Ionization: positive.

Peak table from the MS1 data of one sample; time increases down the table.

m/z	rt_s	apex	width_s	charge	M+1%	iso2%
748.755	980	2.2e1	5	-	-	-
472.481	980	2.1e1	8	-	-	-
695.578	980	2.0e1	4	-	-	-
542.561	981	4.7e1	4	-	-	-
728.695	981	4.1e1	10	-	-	-
627.554	981	3.6e1	10	-	-	-
421.333	981	2.8e1	7	-	-	-
533.471	981	2.8e1	11	-	-	-
584.500	981	2.8e1	5	-	-	-
685.425	981	2.2e1	6	-	-	-
565.548	981	7.1e1	24	-	-	-
512.509	981	5.8e1	13	-	-	-
546.495	981	5.3e1	11	-	-	-
143.960	981	3.5e1	8	-	-	-
507.467	981	2.2e1	6	-	-	-
436.370	981	1.7e1	7	-	-	-
124.088	981	1.6e1	5	-	-	-
529.539	981	1.2e1	5	-	-	-
534.505	982	6.7e1	5	-	-	-
619.582	982	6.3e1	4	-	-	-
617.585	982	5.6e1	7	-	-	-
583.602	982	5.5e1	5	-	-	-
521.474	982	2.9e1	3	-	-	-
115.084	982	2.3e1	10	-	-	-
495.469	982	2.1e1	5	-	-	-
838.837	982	1.7e1	7	-	-	-
444.460	982	1.2e1	5	-	-	-
674.647	982	6.1e1	3	-	-	-
643.586	982	4.1e1	5	-	-	-
480.452	982	2.6e1	7	-	-	-
105.955	982	2.0e1	8	-	-	-
560.510	983	6.5e1	11	-	-	-
658.627	983	6.4e1	3	-	-	-
656.601	983	5.4e1	4	-	-	-
704.694	983	5.0e1	6	-	-	-
673.633	983	3.5e1	6	-	-	-
482.473	983	3.3e1	4	-	-	-
103.955	983	3.2e1	5	-	-	-
566.891	983	2.8e1	3	-	-	-
186.148	983	1.9e1	6	-	-	-
702.857	983	1.7e1	3	-	-	-
453.782	983	1.2e1	8	-	-	-
522.497	983	7.2e1	7	-	-	-
265.963	983	6.0e1	29	-	-	-
508.480	983	5.7e1	10	-	-	-
184.983	983	3.9e1	6	-	-	-
549.521	983	3.8e1	8	-	-	-
655.592	983	3.4e1	5	-	-	-
530.842	983	1.4e1	4	-	-	-
556.571	984	5.1e1	9	-	-	-
677.661	984	5.0e1	4	-	-	-
575.523	984	4.6e1	6	-	-	-
514.535	984	2.6e1	8	-	-	-
100.506	984	2.0e1	9	-	-	-
727.683	984	1.7e1	5	-	-	-
609.605	984	6.0e1	11	-	-	-
551.523	984	5.6e1	9	-	-	-
561.516	984	4.2e1	4	-	-	-
525.517	984	4.0e1	5	-	-	-
494.464	984	3.7e1	5	-	-	-
559.491	984	3.6e1	7	-	-	-
480.443	984	3.0e1	6	-	-	-
671.626	984	2.8e1	4	-	-	-
197.970	984	2.0e1	5	-	-	-
553.545	985	6.1e1	6	-	-	-
837.588	985	3.0e1	4	1	77	-
470.463	985	2.7e1	3	-	-	-
140.995	985	2.0e1	5	-	-	-
102.097	985	1.4e1	3	-	-	-
534.496	985	6.7e1	24	-	-	-
658.624	985	6.4e1	12	-	-	-
700.670	985	5.3e1	9	-	-	-
506.472	985	3.7e1	9	-	-	-
518.465	985	3.3e1	4	-	-	-
705.675	985	3.0e1	5	-	-	-
712.653	985	2.7e1	4	-	-	-
186.144	985	1.8e1	4	-	-	-
102.074	985	1.7e1	12	-	-	-
105.958	985	1.4e1	3	-	-	-
605.572	986	6.6e1	18	-	-	-
676.678	986	6.6e1	5	-	-	-
583.593	986	4.8e1	9	-	-	-
629.578	986	4.2e1	6	-	-	-
696.635	986	2.6e1	4	-	-	-
600.543	986	6.1e1	7	-	-	-
633.615	986	6.0e1	6	-	-	-
498.908	986	3.6e1	6	-	-	-
611.622	986	3.6e1	4	-	-	-
793.569	986	3.5e1	5	-	-	-
612.624	986	3.5e1	5	-	-	-
497.483	986	2.8e1	6	-	-	-
809.842	986	1.2e1	5	-	-	-
603.552	987	4.9e1	4	-	-	-
692.705	987	4.8e1	3	-	-	-
686.660	987	4.7e1	10	-	-	-
731.701	987	2.7e1	3	-	-	-
449.368	987	2.1e1	5	-	-	-
422.362	987	1.7e1	6	-	-	-
466.438	987	1.6e1	4	-	-	-
542.555	987	4.3e1	22	-	-	-
